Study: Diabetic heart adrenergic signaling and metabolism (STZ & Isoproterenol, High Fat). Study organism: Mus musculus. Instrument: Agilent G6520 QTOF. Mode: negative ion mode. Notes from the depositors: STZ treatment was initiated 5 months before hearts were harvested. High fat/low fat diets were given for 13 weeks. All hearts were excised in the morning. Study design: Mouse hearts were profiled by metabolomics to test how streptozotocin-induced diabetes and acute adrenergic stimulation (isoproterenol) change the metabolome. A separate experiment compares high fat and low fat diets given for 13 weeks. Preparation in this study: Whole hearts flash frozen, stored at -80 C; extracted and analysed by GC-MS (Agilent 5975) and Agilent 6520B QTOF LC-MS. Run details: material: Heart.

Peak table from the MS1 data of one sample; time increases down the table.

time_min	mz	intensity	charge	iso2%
23.55	442.849	1.0e3	-	-
23.57	313.891	1.2e3	-	-
23.57	412.806	1.0e3	-	-
23.57	390.238	7.0e2	-	-
23.60	416.249	7.1e2	-	-
23.62	332.898	1.1e3	-	-
23.65	270.881	6.9e2	-	-
23.67	208.060	7.8e2	-	-
23.70	176.970	8.9e2	-	-
23.70	216.907	8.3e2	-	-
23.70	316.864	7.4e2	-	-
23.70	379.886	7.1e2	-	-
23.72	290.891	1.1e3	-	-
23.72	518.826	1.0e3	1	-
23.73	423.254	9.7e2	-	-
23.73	254.942	6.7e2	-	-
23.77	318.871	1.3e3	-	-
23.80	273.869	7.3e2	-	-
23.83	176.915	1.2e3	-	-
23.83	316.872	1.0e3	-	-
23.85	254.895	7.2e2	-	-
23.87	254.945	1.1e3	-	-
23.87	325.004	9.1e2	-	-
23.88	177.029	8.2e2	-	-
23.88	473.253	7.0e2	-	-
23.88	208.056	6.8e2	-	-
23.92	290.889	9.6e2	-	-
23.92	477.243	6.9e2	-	-
23.95	316.868	9.3e2	-	-
23.95	500.819	7.7e2	-	-
23.95	356.977	7.2e2	-	-
23.95	198.893	6.9e2	-	-
23.97	439.855	9.9e2	-	-
24.00	174.048	1.3e3	-	-
24.00	268.885	1.1e3	-	-
24.03	188.927	8.2e2	-	-
24.03	488.259	7.1e2	-	-
24.05	442.850	9.9e2	-	-
24.05	134.886	7.1e2	-	-
24.08	534.785	1.3e3	-	-
24.08	476.816	7.4e2	-	-
24.12	435.260	8.6e2	-	-
24.12	966.963	7.5e2	-	-
24.13	216.904	9.8e2	-	-
24.15	273.868	8.9e2	-	-
24.15	255.218	8.2e2	-	-
24.17	137.927	1.0e3	-	-
24.17	192.059	9.5e2	-	-
24.17	380.886	8.7e2	-	-
24.20	379.891	6.9e2	-	-
24.23	313.894	9.2e2	-	-
24.25	318.870	1.2e3	-	-
24.25	177.026	9.0e2	-	-
24.25	434.274	8.0e2	-	-
24.27	173.065	8.1e2	-	-
24.27	442.844	8.1e2	-	-
24.28	711.908	7.4e2	-	-
24.31	275.205	1.1e3	-	-
24.31	197.946	1.0e3	-	-
24.31	447.252	9.6e2	-	-
24.31	216.905	7.3e2	-	-
24.33	475.820	9.0e2	-	-
24.35	456.810	1.3e3	-	-
24.35	959.935	7.7e2	-	-
24.35	253.006	7.6e2	-	-
24.35	365.869	7.1e2	-	-
24.35	434.270	7.1e2	-	-
24.36	313.889	1.1e3	-	-
24.36	439.855	9.8e2	-	-
24.36	416.250	7.2e2	-	-
24.38	489.255	1.2e3	-	-
24.38	380.881	1.1e3	-	-
24.41	177.030	8.3e2	-	-
24.45	275.092	1.1e3	-	-
24.45	442.848	9.8e2	-	-
24.45	316.868	9.8e2	-	-
24.45	146.018	7.9e2	-	-
24.45	177.026	7.4e2	-	-
24.46	350.845	1.2e3	-	-
24.46	434.276	9.7e2	-	-
24.46	116.920	9.4e2	-	-
24.48	358.863	1.2e3	-	-
24.50	289.895	1.1e3	-	-
24.50	268.888	1.1e3	-	-
24.51	141.006	9.0e2	-	-
24.53	316.866	1.0e3	-	-
24.53	434.271	7.4e2	-	-
24.56	176.969	8.7e2	-	-
24.58	938.956	1.0e3	-	-
24.60	247.030	1.3e3	-	-
24.60	290.887	1.2e3	-	-
24.60	390.234	9.0e2	-	-
24.60	1009.964	9.0e2	-	-
24.60	285.033	6.7e2	-	-
24.61	325.001	7.4e2	-	-
24.63	263.995	7.7e2	-	-
24.65	247.033	1.2e3	-	-
24.65	138.931	1.1e3	-	-
24.66	332.897	9.8e2	-	-
24.66	255.217	7.2e2	-	-
24.70	535.784	7.1e2	-	-
24.75	442.844	8.6e2	-	-
24.81	365.870	7.9e2	-	-
24.81	273.868	7.6e2	-	-
24.81	134.887	7.5e2	-	-
24.83	208.059	1.0e3	-	-
24.83	253.005	8.5e2	-	-
24.85	138.930	1.1e3	-	-
24.85	442.843	9.2e2	-	-
24.85	477.244	7.8e2	-	-
24.88	578.790	9.6e2	-	-
24.88	195.018	7.1e2	-	-
24.91	177.031	7.7e2	-	-
24.94	318.869	1.3e3	-	-
24.94	141.005	8.8e2	-	-
24.94	959.939	8.8e2	-	-
24.94	192.057	8.2e2	-	-
24.96	423.254	9.4e2	-	-
24.96	463.246	8.6e2	-	-
24.99	273.871	7.1e2	-	-
25.01	275.089	8.7e2	-	-
25.03	442.849	9.0e2	-	-
25.04	283.248	7.0e2	-	-
25.06	313.892	1.1e3	-	-
25.06	318.131	1.0e3	-	-
25.06	208.057	8.7e2	-	-
25.06	435.256	6.8e2	-	-
25.08	290.889	1.2e3	-	-
25.08	416.247	7.2e2	-	-
25.09	1121.976	8.7e2	-	-
25.09	120.029	8.1e2	-	-
25.11	365.872	7.8e2	-	-
25.13	1039.994	9.8e2	-	-
25.13	434.272	9.5e2	-	-
25.14	290.882	7.9e2	-	-
25.16	116.920	1.2e3	-	-
25.16	434.276	7.3e2	-	-
25.16	198.893	6.9e2	-	-
25.18	98.944	8.9e2	-	-
25.19	289.893	1.2e3	-	-
25.19	254.893	7.9e2	-	-
25.19	134.885	7.0e2	-	-
25.21	439.858	8.2e2	-	-
25.21	197.945	7.3e2	-	-
25.21	1004.969	6.9e2	-	-
25.23	365.871	9.0e2	-	-
25.23	134.963	7.7e2	-	-
25.26	325.001	9.2e2	-	-
25.26	394.838	6.8e2	-	-
25.28	177.027	9.7e2	-	-
25.29	449.269	1.3e3	-	-
25.29	263.995	7.4e2	-	-
25.31	247.032	1.2e3	-	-
25.31	463.242	9.1e2	-	-
25.36	358.860	1.0e3	-	-
25.36	475.820	8.7e2	-	-
25.39	416.251	9.3e2	-	-
25.39	434.275	7.7e2	-	-
25.39	273.868	7.1e2	-	-
25.41	316.868	9.6e2	-	-
25.43	456.806	9.8e2	-	-
25.44	463.256	6.9e2	-	-
25.48	255.218	7.2e2	-	-
25.49	253.004	8.8e2	-	-
25.49	254.887	7.0e2	-	-
25.51	152.929	8.9e2	-	-
25.53	412.805	1.1e3	-	-
25.56	434.272	8.1e2	-	-
25.56	959.932	7.5e2	-	-
25.57	350.841	1.3e3	-	-
25.57	134.883	6.8e2	-	-
25.59	141.005	7.3e2	-	-
25.61	691.946	9.5e2	-	-
25.61	711.910	7.1e2	-	-
25.62	390.234	8.0e2	-	-
25.62	414.851	7.3e2	-	-
25.62	215.901	7.0e2	-	-
25.66	290.887	9.4e2	-	-
25.67	116.920	8.6e2	-	-
25.71	280.889	9.1e2	-	-
25.72	325.001	8.1e2	-	-
25.74	254.891	7.4e2	-	-
25.76	475.821	8.1e2	-	-
25.77	447.248	8.6e2	-	-
25.79	290.883	1.1e3	-	-
25.79	313.892	1.1e3	-	-
25.81	500.815	9.8e2	-	-
25.81	379.890	6.9e2	-	-
25.81	332.888	6.8e2	-	-
25.82	176.968	1.0e3	-	-
25.82	173.064	8.7e2	-	-
25.84	365.872	8.2e2	-	-
25.87	177.028	8.1e2	-	-
25.89	332.897	8.3e2	-	-
25.91	476.815	7.0e2	-	-
25.91	318.129	6.8e2	-	-
25.94	316.868	1.1e3	-	-
25.94	285.033	7.8e2	-	-
25.96	442.847	1.2e3	-	-
25.97	441.850	8.1e2	-	-
